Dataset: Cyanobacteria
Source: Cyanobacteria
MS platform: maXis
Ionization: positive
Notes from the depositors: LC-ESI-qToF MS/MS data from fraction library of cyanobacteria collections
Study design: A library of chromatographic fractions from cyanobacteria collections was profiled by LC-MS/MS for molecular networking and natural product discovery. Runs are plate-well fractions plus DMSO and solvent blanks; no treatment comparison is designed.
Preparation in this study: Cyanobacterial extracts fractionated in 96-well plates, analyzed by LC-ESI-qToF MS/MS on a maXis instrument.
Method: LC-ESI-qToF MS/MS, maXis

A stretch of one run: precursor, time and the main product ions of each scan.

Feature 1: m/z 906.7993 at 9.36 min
top: 226.952
high: 430.912, 634.877, 770.851
mid: 99.931, 158.966, 294.942, 362.927, 373.165, 498.900, 499.930, 553.217, 566.893, 702.861, 838.826, 903.564, 904.560, 904.669

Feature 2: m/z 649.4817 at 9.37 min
top: 647.433
high: 125.024, 226.948, 243.938, 351.215, 407.276, 430.914, 447.922, 449.327, 515.877, 576.438
mid: 198.057, 323.178, 335.273, 422.294, 441.318, 479.338, 505.382

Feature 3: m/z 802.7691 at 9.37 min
top: 226.951
high: 498.903
mid: 122.095, 146.118, 158.965, 209.046, 362.929, 430.914, 566.888, 634.877, 702.877, 770.858, 789.448
low: 279.204, 473.910, 694.248, 698.045, 799.641

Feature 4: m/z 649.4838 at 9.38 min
top: 647.436
high: 158.967, 226.951, 235.137, 323.180, 407.281, 421.292, 449.319, 505.383, 506.406, 576.434, 632.483
mid: 181.048, 266.859, 362.935, 408.280, 556.956, 646.497

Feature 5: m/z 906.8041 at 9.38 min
top: 226.952
high: 158.960, 362.927, 430.913, 634.879, 770.850
mid: 221.082, 418.292, 430.816, 494.575, 553.209, 566.896, 607.232, 608.506, 635.889, 702.866, 838.824, 903.568

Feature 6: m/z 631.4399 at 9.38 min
top: 226.952
high: 158.966, 362.926, 430.913, 629.479
mid: 188.099, 263.166, 294.936, 498.901, 528.956
low: 240.092, 497.828, 531.499, 560.376, 561.329, 598.392, 628.456, 629.569

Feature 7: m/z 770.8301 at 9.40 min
top: 226.952, 430.913
high: 362.929, 498.902, 566.889
mid: 158.965, 360.950, 499.901, 567.894, 634.876, 702.859, 704.871, 770.841
low: 147.117, 183.137, 431.915, 432.918, 465.216

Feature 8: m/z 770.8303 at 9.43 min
top: 226.950, 498.901
high: 362.928, 430.914, 566.887
mid: 158.966, 499.898, 634.878, 702.857
low: 227.952, 294.937, 431.921, 452.320, 505.352, 567.895, 568.900, 767.510, 770.841

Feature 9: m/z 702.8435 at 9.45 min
top: 430.917
high: 226.951, 362.928
mid: 158.965, 294.941, 498.902, 566.887
low: 228.953, 325.047, 335.187, 431.929, 432.931, 559.278, 580.495, 619.289, 634.880, 673.453, 700.526

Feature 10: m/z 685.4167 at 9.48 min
top: 227.003
high: 159.002, 221.140, 247.242, 325.158, 342.288, 363.013, 382.232, 424.980, 462.359, 497.406, 519.369, 530.859, 559.553, 619.754, 642.984, 650.581, 652.113

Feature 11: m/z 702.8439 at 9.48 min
top: 227.007, 431.019
high: 159.002, 363.012
mid: 295.011, 432.023, 499.025, 567.032
low: 219.907, 229.013, 289.162, 299.277, 533.435, 567.077, 568.018, 631.627, 632.623, 700.691

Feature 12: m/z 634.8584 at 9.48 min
top: 227.006, 363.016, 431.019
high: 159.003
mid: 263.227, 283.333, 499.021, 535.524, 536.707, 566.477, 569.513, 599.045, 601.035, 631.635, 631.722, 632.603, 634.867
low: 266.333
